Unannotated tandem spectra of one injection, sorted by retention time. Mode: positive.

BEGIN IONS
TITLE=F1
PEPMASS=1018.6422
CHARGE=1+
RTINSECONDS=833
473.374 72
531.332 800
532.348 999
940.482 66
941.427 68
943.482 82
962.655 117
963.382 45
1000.539 118
1001.273 51
END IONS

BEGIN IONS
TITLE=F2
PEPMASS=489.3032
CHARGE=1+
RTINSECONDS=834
319.109 46
320.112 184
321.115 165
375.169 101
376.175 612
377.178 999
433.242 85
END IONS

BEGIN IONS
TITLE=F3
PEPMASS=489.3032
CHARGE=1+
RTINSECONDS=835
376.214 67
377.214 110
431.356 30
432.323 321
433.260 999
433.987 67
END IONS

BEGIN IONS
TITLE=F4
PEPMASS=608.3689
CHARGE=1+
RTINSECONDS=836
265.301 271
503.391 224
532.518 191
549.450 358
552.277 296
561.278 196
563.395 344
567.314 228
590.377 755
591.417 999
END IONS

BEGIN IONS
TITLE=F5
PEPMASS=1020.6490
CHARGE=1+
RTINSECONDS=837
407.260 468
489.347 586
531.237 546
532.332 999
822.654 487
823.320 528
933.400 460
960.637 632
990.033 700
1003.811 487
END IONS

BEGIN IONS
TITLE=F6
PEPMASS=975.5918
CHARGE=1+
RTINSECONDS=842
375.142 543
376.193 479
431.238 204
432.259 589
433.317 158
487.293 723
488.338 999
489.371 813
919.388 139
957.357 165
END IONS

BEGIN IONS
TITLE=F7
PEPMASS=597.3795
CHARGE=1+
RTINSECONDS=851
534.550 498
537.264 243
539.340 591
541.294 197
552.318 841
553.266 220
565.408 270
569.315 202
579.447 999
580.312 385
END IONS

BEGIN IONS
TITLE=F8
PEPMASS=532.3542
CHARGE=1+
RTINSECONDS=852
319.109 43
375.172 999
431.234 797
487.297 276
532.353 47
END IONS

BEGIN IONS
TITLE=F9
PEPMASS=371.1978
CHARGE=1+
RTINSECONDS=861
83.069 41
158.939 265
165.010 43
194.975 41
215.010 557
259.121 69
315.109 41
328.974 152
353.131 50
355.020 999
END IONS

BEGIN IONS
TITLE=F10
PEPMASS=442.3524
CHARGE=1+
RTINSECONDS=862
145.038 427
221.189 304
239.209 999
245.214 204
263.322 156
271.147 223
379.282 243
383.275 742
397.330 997
424.357 190
END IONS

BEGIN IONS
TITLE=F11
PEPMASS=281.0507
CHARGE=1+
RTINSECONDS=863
105.081 64
137.157 79
149.188 63
193.168 71
206.967 56
221.201 87
235.298 58
245.311 199
253.197 65
263.217 999
END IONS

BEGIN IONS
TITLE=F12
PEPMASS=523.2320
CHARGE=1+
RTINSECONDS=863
104.107 44
153.028 50
184.073 999
185.077 334
186.077 269
281.050 37
449.199 41
END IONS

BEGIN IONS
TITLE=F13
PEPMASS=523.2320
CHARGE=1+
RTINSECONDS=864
184.018 808
185.080 332
186.036 228
449.274 108
450.218 224
465.171 508
467.160 126
481.339 88
504.370 999
505.346 790
END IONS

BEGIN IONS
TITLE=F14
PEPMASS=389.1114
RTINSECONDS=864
92.998 123
149.023 181
174.193 121
215.084 169
256.730 126
332.137 286
333.088 444
333.137 999
334.248 131
385.167 138
END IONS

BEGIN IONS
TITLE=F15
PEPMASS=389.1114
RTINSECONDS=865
151.057 89
279.184 167
326.252 290
329.154 189
332.187 421
333.104 999
344.337 241
353.347 135
371.295 933
372.283 377
END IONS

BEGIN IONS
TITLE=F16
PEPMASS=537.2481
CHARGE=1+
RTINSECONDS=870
149.045 999
150.043 212
167.055 210
184.073 297
281.051 744
282.051 736
299.061 924
300.062 982
344.976 266
345.976 338
END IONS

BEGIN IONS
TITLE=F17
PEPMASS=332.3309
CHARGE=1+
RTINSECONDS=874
119.074 590
212.239 999
269.238 31
287.117 110
290.195 50
314.350 40
315.226 44
END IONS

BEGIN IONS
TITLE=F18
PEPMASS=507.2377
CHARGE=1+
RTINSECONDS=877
104.107 506
123.079 190
124.936 187
155.011 185
176.993 355
184.072 408
195.003 999
297.126 380
313.278 257
314.278 228
END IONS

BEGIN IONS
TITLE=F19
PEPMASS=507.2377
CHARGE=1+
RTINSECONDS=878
293.229 254
311.314 426
421.348 286
445.367 385
453.283 211
463.287 999
465.356 320
489.450 201
490.370 681
491.172 277
END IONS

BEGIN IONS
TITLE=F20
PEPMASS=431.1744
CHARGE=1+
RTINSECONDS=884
215.032 93
241.172 100
271.169 260
279.043 137
318.916 290
320.880 349
335.112 870
342.957 135
353.135 64
375.077 999
END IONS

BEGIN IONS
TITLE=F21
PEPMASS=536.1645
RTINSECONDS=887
149.045 477
184.073 137
221.084 117
223.063 106
281.051 794
299.061 999
341.018 113
344.976 165
359.028 150
415.036 559
END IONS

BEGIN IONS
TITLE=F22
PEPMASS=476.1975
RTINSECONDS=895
100.112 277
149.045 453
221.084 632
225.043 447
239.094 239
295.102 523
299.062 392
369.121 365
417.240 424
431.173 999
END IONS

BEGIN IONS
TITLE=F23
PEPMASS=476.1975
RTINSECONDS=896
221.093 57
295.104 34
369.048 274
413.090 44
431.167 911
432.003 47
443.206 68
459.094 999
END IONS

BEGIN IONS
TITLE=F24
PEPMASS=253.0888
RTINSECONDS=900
147.136 42
151.176 45
177.076 46
193.120 138
195.046 448
197.092 61
207.242 162
211.006 542
217.228 153
235.176 999
END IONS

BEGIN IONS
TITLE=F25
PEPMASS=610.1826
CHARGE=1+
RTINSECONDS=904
149.045 181
184.073 292
221.084 290
239.094 137
281.051 153
285.009 293
299.062 191
355.069 999
400.984 119
415.036 87
END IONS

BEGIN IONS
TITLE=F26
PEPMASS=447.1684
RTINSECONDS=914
215.154 117
223.078 108
241.231 81
258.994 134
271.225 199
279.146 248
289.053 123
335.144 999
391.126 915
431.133 224
END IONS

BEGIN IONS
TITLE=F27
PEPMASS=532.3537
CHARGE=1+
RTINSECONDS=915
319.109 56
375.172 999
431.234 680
487.296 200
END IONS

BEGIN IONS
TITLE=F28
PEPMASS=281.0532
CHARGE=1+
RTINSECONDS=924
109.140 51
123.095 53
207.130 65
211.236 110
221.143 75
223.123 50
245.207 213
262.302 71
263.184 999
264.170 69
END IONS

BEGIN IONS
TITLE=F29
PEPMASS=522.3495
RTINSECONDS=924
104.107 541
105.110 134
184.073 999
185.077 345
186.077 241
504.335 120
522.345 416
END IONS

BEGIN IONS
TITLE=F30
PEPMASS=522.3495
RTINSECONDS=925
184.000 245
184.991 89
185.985 43
502.384 39
503.348 450
504.336 999
END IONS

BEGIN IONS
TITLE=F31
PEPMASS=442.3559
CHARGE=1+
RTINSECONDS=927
144.977 51
239.153 177
242.139 98
270.196 76
271.106 213
379.205 142
383.243 107
397.275 999
424.359 135
425.254 68
END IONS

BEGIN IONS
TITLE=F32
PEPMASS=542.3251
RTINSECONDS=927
104.107 523
146.982 57
483.247 999
542.321 160
END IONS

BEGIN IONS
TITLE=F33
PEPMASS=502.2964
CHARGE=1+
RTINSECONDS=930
361.243 374
441.238 43
484.307 999
485.273 208
END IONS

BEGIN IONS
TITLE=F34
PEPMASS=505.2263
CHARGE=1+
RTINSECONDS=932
283.072 43
362.378 82
364.333 106
442.539 32
445.277 70
449.253 35
460.432 67
485.370 32
487.241 631
488.332 999
END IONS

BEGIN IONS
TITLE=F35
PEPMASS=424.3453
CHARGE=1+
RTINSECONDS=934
189.203 172
230.222 428
245.195 517
263.228 274
295.234 138
361.337 331
365.283 315
379.320 615
406.243 644
407.418 999
END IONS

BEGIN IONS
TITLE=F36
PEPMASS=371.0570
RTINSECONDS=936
116.968 149
195.036 999
268.949 86
310.997 93
329.007 107
353.044 41
371.054 60
END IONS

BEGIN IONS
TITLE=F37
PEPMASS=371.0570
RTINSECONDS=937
128.994 207
146.984 188
195.075 233
241.144 257
259.128 540
283.137 97
295.062 99
329.023 999
353.145 324
355.099 857
END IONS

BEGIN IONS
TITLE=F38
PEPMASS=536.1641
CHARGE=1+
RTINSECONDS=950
149.045 643
167.055 122
184.073 138
221.084 119
281.051 827
299.062 999
341.018 111
344.976 265
359.028 140
415.036 394
END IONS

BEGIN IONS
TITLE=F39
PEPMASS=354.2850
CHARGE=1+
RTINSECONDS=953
103.056 999
175.059 729
266.998 45
309.244 56
336.405 131
337.247 358
END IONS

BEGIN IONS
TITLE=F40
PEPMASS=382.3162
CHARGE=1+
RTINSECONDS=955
103.034 999
175.020 475
322.216 36
337.090 311
337.989 37
346.258 44
347.359 67
364.272 333
365.267 107
END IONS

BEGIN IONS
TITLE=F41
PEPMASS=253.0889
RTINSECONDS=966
111.149 49
155.039 65
169.044 91
193.031 274
195.064 364
197.151 112
207.203 216
210.942 548
217.144 305
235.136 999
END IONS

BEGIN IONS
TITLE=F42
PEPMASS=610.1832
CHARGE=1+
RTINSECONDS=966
149.045 142
184.073 225
221.084 258
239.094 110
281.051 132
285.009 281
299.062 186
355.069 999
400.984 103
415.037 95
END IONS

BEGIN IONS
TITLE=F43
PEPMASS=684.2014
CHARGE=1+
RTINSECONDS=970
149.045 512
184.073 214
221.084 446
225.042 479
239.094 219
285.009 433
299.062 188
341.018 694
355.070 287
359.028 999
END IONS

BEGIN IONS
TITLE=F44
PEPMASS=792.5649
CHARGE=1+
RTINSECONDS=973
605.597 111
606.611 185
607.640 999
651.567 116
774.432 50
END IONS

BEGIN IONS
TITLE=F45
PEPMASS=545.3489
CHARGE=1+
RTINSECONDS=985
104.107 440
105.110 86
184.073 999
185.077 182
314.124 46
370.188 36
443.077 122
444.082 320
500.144 326
527.331 101
END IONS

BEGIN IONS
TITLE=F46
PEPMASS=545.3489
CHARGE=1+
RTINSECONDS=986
184.036 100
185.089 41
474.068 121
485.231 55
499.285 154
500.166 999
501.152 201
527.366 659
528.564 42
END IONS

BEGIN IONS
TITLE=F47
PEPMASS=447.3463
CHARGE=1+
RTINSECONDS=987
99.132 130
141.059 753
289.072 917
307.145 230
335.172 64
353.161 104
391.117 219
429.247 184
430.176 95
431.081 999
END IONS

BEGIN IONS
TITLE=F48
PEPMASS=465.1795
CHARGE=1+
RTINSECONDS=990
331.132 30
377.199 32
387.185 645
409.107 205
433.109 999
434.057 41
447.386 96
448.179 51
END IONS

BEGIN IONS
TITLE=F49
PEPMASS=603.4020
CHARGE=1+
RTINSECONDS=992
263.258 47
319.264 55
518.330 297
545.344 999
END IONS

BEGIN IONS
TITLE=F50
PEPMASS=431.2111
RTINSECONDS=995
95.026 25
98.984 221
161.072 33
208.953 90
210.950 45
225.044 115
225.067 41
337.192 22
361.026 27
431.211 999
END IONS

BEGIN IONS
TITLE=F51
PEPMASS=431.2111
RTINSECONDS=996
208.893 145
224.948 818
311.258 119
318.875 590
320.860 999
337.208 214
342.999 337
375.246 280
386.305 150
413.315 250
END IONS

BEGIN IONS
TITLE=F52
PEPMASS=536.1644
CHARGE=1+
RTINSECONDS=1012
149.045 595
167.055 121
221.084 125
223.063 104
281.051 772
299.062 999
341.018 110
344.976 263
359.028 151
415.036 401
END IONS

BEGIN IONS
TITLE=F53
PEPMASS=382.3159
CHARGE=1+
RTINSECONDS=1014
103.072 999
175.043 620
322.168 92
323.266 49
327.142 86
337.132 374
340.142 43
346.346 53
364.242 340
365.189 203
END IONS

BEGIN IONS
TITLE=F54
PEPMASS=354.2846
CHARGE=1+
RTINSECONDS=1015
103.059 999
175.049 690
266.984 43
309.314 67
336.375 105
337.214 303
END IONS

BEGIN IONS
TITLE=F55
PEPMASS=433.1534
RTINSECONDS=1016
98.984 636
117.010 27
147.116 31
208.953 115
210.950 174
244.997 73
320.918 27
321.028 73
377.091 143
433.153 999
END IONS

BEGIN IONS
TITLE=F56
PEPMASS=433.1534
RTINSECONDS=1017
208.911 107
275.107 118
279.180 110
289.002 105
320.874 999
321.836 114
322.884 712
335.143 420
377.066 699
415.222 319
END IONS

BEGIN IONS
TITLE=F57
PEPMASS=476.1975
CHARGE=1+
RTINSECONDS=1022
221.088 79
295.058 33
369.071 285
395.244 31
413.212 63
431.201 65
433.254 145
443.108 71
458.413 246
459.164 999
END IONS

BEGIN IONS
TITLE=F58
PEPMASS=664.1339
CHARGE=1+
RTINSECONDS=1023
184.072 151
479.406 147
518.254 95
607.499 231
608.437 277
620.539 116
621.446 999
645.940 127
646.575 168
647.453 228
END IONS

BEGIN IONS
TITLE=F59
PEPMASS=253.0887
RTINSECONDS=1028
109.077 67
123.094 68
165.194 65
193.048 137
194.984 316
197.100 141
207.176 137
211.013 593
225.153 84
235.158 999
END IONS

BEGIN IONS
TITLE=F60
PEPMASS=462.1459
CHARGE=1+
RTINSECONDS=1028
100.112 290
123.081 45
133.087 42
341.017 99
359.028 159
378.094 43
433.158 79
434.156 999
448.482 40
END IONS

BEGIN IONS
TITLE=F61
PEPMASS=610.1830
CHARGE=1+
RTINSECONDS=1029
149.045 153
184.073 150
221.084 253
239.094 123
281.051 148
285.009 302
299.061 179
355.069 999
400.985 118
415.036 92
END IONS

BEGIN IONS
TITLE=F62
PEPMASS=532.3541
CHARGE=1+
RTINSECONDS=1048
391.253 123
431.193 197
487.297 999
END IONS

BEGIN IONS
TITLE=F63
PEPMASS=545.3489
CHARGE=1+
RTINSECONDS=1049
104.107 421
105.110 85
136.870 80
146.981 768
184.073 999
185.076 199
293.038 70
340.292 442
417.669 70
486.267 405
END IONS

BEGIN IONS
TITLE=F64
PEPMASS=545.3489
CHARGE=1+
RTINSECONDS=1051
183.987 230
309.227 59
464.363 80
485.361 141
486.269 999
487.069 114
499.751 92
500.408 252
527.271 547
528.275 522
END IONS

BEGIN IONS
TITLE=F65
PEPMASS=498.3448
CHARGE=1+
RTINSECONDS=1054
104.076 74
184.005 255
184.993 100
185.999 68
478.368 45
479.356 381
480.329 999
480.960 59
END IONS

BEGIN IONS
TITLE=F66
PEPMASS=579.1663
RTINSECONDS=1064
279.025 56
321.922 45
323.000 49
335.094 86
433.120 112
523.113 102
549.158 999
561.244 189
END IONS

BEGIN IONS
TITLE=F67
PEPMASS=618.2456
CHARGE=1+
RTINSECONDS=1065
184.083 67
225.937 682
305.953 213
345.924 92
477.388 71
478.331 562
574.407 999
575.113 78
600.280 611
601.299 149
END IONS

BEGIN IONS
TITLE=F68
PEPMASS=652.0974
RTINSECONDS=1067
170.912 107
183.983 54
341.326 64
467.346 145
622.239 55
633.473 44
634.909 999
END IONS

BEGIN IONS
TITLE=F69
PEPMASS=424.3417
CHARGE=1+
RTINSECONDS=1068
230.270 35
245.163 83
263.207 197
361.254 33
364.416 40
365.272 999
366.308 59
379.297 162
406.236 210
407.324 567
END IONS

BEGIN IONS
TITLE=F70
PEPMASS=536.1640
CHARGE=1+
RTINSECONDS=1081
149.045 553
167.055 125
221.084 124
223.063 107
281.051 822
299.061 999
341.017 101
344.976 248
359.028 137
415.036 453
END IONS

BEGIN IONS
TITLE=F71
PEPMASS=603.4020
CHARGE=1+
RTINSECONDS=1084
265.285 43
319.330 43
518.346 999
544.399 48
545.363 670
585.290 55
END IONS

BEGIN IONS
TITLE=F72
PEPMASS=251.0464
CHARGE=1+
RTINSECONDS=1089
117.118 138
123.143 103
137.156 71
175.154 210
191.157 137
193.001 69
209.163 119
215.214 168
223.174 124
233.176 999
END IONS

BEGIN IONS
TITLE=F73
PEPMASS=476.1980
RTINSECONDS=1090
313.273 60
415.221 144
433.232 999
END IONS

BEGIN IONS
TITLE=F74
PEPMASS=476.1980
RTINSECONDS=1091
221.065 39
369.081 204
413.248 37
415.210 999
431.286 36
433.206 834
443.185 57
458.301 264
459.154 655
END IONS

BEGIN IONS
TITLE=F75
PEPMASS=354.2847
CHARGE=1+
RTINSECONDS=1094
103.061 999
175.027 755
267.047 52
309.190 55
336.350 111
337.208 354
END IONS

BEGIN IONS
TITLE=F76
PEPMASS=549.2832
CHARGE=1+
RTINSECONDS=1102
435.260 217
444.338 211
461.111 228
491.096 381
493.295 347
504.157 284
530.728 290
531.479 999
532.478 216
540.825 352
END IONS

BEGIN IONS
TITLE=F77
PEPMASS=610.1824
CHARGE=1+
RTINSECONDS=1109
149.045 167
184.073 260
221.084 289
239.094 123
281.051 131
285.009 301
299.061 181
355.069 999
400.984 107
415.036 105
END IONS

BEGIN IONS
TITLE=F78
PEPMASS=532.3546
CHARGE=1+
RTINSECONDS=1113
389.387 37
390.335 37
391.349 219
431.284 213
487.321 999
488.130 30
514.516 43
515.400 32
END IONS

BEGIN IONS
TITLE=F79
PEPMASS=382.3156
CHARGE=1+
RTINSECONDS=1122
103.041 999
175.068 421
255.217 39
318.327 43
319.254 33
337.165 329
338.268 49
347.381 41
364.300 664
365.290 102
END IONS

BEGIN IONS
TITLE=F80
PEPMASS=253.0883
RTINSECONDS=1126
125.109 66
151.071 55
163.137 51
169.011 85
193.111 90
195.006 292
197.123 122
211.061 576
217.180 148
235.107 999
END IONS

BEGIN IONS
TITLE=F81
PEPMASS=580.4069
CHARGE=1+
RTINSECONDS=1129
183.991 886
364.185 90
439.288 999
482.325 57
517.447 61
522.451 272
524.079 152
535.405 394
562.362 433
563.267 56
END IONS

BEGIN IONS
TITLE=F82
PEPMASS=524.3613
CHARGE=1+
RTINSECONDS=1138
184.052 279
185.031 86
186.022 55
273.186 40
463.343 68
479.275 68
504.423 34
505.405 580
506.391 999
END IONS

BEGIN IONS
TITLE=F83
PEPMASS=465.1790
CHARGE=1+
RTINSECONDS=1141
113.100 32
212.997 277
258.999 999
405.337 32
409.217 321
420.341 119
446.451 36
447.385 106
448.255 112
END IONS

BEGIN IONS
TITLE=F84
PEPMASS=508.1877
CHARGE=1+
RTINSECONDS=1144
146.146 49
149.045 147
174.220 53
223.063 657
281.051 343
297.085 90
299.061 388
355.070 343
367.284 999
371.099 74
END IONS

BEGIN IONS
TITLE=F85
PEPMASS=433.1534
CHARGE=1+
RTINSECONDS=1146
215.078 112
222.968 59
244.980 80
271.191 147
279.072 309
321.006 394
322.995 69
335.149 999
335.789 55
377.080 951
END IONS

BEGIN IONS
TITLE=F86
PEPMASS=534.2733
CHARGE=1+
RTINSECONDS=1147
433.151 999
478.188 449
489.074 199
END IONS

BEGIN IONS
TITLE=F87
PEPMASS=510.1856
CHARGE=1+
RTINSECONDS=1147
104.107 199
184.073 999
223.062 119
225.059 54
255.231 96
266.232 38
283.048 62
299.062 45
301.060 105
357.067 157
END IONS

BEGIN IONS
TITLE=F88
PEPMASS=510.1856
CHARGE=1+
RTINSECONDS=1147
148.962 63
223.001 65
224.999 60
299.033 96
371.092 69
373.067 310
447.124 677
464.489 211
465.107 999
492.379 72
END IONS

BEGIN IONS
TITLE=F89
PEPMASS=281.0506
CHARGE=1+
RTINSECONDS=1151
135.147 55
151.087 52
156.202 46
207.210 102
219.219 77
221.261 153
245.305 383
263.241 999
264.209 495
281.055 102
END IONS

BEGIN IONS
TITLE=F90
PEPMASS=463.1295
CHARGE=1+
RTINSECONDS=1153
113.031 265
171.037 207
307.225 162
401.332 96
403.894 53
406.162 61
419.255 681
445.327 121
446.419 405
447.125 999
END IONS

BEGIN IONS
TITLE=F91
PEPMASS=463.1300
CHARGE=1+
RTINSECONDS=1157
297.150 97
308.368 31
371.245 52
400.745 33
404.069 48
407.241 44
417.402 40
444.293 74
445.294 338
446.262 999
END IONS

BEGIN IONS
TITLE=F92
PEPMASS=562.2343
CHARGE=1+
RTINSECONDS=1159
390.240 382
421.350 542
445.247 232
502.141 223
503.194 681
504.227 390
506.390 215
517.323 625
544.296 999
545.329 290
END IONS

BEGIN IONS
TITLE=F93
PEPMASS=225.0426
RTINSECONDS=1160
137.125 45
151.164 34
165.124 41
179.139 107
183.030 116
189.136 105
207.085 487
208.081 53
208.957 999
END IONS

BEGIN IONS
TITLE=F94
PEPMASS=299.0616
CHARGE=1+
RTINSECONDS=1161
199.082 64
239.076 137
253.121 80
256.262 91
257.144 57
263.060 79
267.155 90
281.029 281
282.096 100
283.035 999
END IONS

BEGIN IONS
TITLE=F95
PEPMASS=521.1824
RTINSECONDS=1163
461.401 188
463.435 182
475.542 217
476.397 446
477.366 194
502.385 694
503.443 999
504.516 180
505.331 168
513.037 221
END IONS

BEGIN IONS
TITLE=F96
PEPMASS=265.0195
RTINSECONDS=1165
109.100 87
149.084 67
163.144 85
189.029 68
205.165 76
206.985 115
209.125 105
229.227 105
237.233 100
247.067 999
END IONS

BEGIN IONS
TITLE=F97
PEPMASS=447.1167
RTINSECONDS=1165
149.024 62
149.045 314
151.042 103
341.018 113
342.017 81
343.015 632
359.029 220
360.028 124
361.026 999
431.089 96
END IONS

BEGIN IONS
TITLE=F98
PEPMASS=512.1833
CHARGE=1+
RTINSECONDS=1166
299.003 62
373.156 72
375.152 164
449.126 656
456.118 206
466.001 180
467.102 999
493.414 67
494.351 127
495.332 102
END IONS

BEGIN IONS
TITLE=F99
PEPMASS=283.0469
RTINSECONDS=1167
92.995 8
108.983 7
264.268 14
265.214 11
267.018 11
283.048 999
END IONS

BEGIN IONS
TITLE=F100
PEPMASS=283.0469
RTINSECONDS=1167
213.200 54
223.107 128
227.258 69
237.252 57
241.054 98
242.016 51
247.137 300
265.164 999
266.306 98
266.984 93
END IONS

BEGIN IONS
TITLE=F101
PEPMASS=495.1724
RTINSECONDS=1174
142.992 284
147.020 381
165.031 95
195.023 999
209.039 195
211.018 144
225.034 105
243.045 54
289.005 755
495.172 258
END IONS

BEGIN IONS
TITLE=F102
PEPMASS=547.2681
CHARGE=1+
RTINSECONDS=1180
362.334 135
417.358 87
460.256 74
487.280 78
488.452 87
491.284 85
502.329 153
512.044 113
529.236 999
530.297 407
END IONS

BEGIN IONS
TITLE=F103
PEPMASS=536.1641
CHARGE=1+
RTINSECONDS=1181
149.045 568
167.055 100
221.084 120
223.063 118
281.051 806
299.061 999
341.017 109
344.976 219
359.028 140
415.036 482
END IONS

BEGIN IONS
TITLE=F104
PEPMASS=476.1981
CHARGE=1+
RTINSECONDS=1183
221.040 65
295.147 56
369.087 282
413.309 43
415.281 43
420.272 44
433.315 43
443.081 83
458.478 178
459.152 999
END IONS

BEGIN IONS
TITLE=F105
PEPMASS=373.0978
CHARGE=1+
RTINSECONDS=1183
195.035 33
196.039 33
197.041 33
268.995 98
283.263 999
284.266 217
285.009 136
286.010 104
287.006 526
357.067 389
END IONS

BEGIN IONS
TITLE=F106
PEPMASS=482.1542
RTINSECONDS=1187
104.107 999
105.110 173
125.000 47
133.085 74
181.026 106
182.029 42
184.073 226
240.099 136
241.103 85
242.102 41
END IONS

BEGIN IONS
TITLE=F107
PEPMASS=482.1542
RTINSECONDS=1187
104.046 227
180.993 61
240.127 95
341.321 89
419.397 123
422.320 58
437.408 146
463.783 126
464.446 332
465.351 999
END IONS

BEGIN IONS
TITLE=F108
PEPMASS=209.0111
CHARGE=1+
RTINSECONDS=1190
109.115 62
135.103 74
153.042 111
163.174 47
165.119 53
167.156 194
173.154 109
191.107 999
192.090 85
193.030 523
END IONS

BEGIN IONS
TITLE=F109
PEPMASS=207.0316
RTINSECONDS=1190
125.071 836
161.132 28
164.930 63
189.164 42
191.000 34
192.980 32
207.032 999
END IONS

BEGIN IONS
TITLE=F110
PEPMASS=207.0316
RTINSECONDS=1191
124.953 420
132.984 185
149.121 112
151.189 205
161.098 136
165.082 124
189.208 999
192.975 592
194.000 181
203.933 316
END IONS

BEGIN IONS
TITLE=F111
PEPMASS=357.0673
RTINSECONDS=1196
114.956 331
132.985 247
227.143 147
245.132 889
267.046 176
268.983 999
296.327 242
312.270 196
339.266 419
341.113 151
END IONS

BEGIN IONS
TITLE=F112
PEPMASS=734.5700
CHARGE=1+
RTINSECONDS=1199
183.968 999
549.480 132
699.494 57
716.403 105
END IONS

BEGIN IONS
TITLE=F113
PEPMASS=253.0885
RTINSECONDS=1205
137.158 77
169.120 47
193.073 132
194.991 438
197.124 96
207.175 149
210.940 614
217.252 208
235.146 999
236.126 82
END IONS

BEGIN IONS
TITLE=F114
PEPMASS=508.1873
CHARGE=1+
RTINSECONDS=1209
148.990 109
166.958 76
223.070 139
297.058 165
367.339 35
371.091 359
445.119 710
461.719 41
463.015 999
490.366 34
END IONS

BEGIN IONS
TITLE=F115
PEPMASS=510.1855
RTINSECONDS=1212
104.081 33
184.052 256
373.105 65
447.179 139
465.218 375
492.386 999
493.293 61
END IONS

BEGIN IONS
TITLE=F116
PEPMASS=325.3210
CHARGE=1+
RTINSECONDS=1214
211.092 71
237.059 97
265.262 108
267.130 96
279.125 125
280.215 160
289.298 101
297.319 72
307.171 999
308.185 149
END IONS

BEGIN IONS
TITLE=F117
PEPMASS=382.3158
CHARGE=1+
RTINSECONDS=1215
103.077 999
175.113 475
322.152 35
326.261 31
336.391 69
337.241 199
346.315 50
347.376 37
364.365 341
365.326 186
END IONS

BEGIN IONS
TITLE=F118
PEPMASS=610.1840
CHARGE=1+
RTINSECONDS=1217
149.045 161
221.084 276
239.095 119
281.051 137
285.009 297
299.061 193
344.976 61
355.069 999
400.984 116
415.037 92
END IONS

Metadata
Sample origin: Mus musculus
Acquired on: LTQ Orbitrap Velos Pro
Treatment: mock inoculation (PBS)
Method: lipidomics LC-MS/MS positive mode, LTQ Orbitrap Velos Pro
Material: lung
Time: 7 days
Study: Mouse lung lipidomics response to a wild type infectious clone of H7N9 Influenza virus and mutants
